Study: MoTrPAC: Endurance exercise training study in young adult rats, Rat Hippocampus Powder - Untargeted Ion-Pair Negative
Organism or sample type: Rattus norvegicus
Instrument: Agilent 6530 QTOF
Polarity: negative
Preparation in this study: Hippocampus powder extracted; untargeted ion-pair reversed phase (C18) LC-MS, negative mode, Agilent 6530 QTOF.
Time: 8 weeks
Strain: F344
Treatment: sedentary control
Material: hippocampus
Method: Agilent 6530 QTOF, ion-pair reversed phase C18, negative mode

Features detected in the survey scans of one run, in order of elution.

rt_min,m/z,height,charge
2.06,408.992,1.1e3,-
2.06,636.999,1.1e3,-
2.08,234.956,2.9e3,-
2.08,1041.036,1.2e3,-
2.08,561.007,1.0e3,-
2.13,309.046,1.6e3,-
2.13,518.054,9.7e2,-
2.15,152.029,1.4e3,-
2.16,491.133,2.2e3,-
2.18,180.067,3.2e3,-
2.18,333.143,2.5e3,-
2.18,409.130,2.2e3,-
2.18,497.152,1.6e3,-
2.18,415.149,1.5e3,-
2.18,617.123,1.2e3,-
2.18,536.205,9.9e2,-
2.20,562.206,2.1e3,-
2.20,530.189,1.7e3,-
2.20,612.194,1.5e3,-
2.20,480.203,1.4e3,-
2.20,354.083,1.2e3,-
2.21,325.042,3.1e3,-
2.21,236.004,2.1e3,-
2.21,486.222,1.9e3,-
2.21,501.145,1.8e3,-
2.21,568.223,1.5e3,-
2.21,633.135,1.2e3,-
2.21,234.975,1.1e3,-
2.23,250.952,2.4e3,-
2.23,462.092,1.2e3,-
2.23,769.170,1.1e3,-
2.25,304.102,1.4e3,-
2.25,376.098,1.2e3,-
2.25,143.992,1.1e3,-
2.25,629.148,9.6e2,-
2.26,610.069,1.3e3,-
2.28,452.084,3.1e3,-
2.30,458.101,1.3e3,-
2.30,638.973,1.2e3,-
2.30,628.047,1.2e3,-
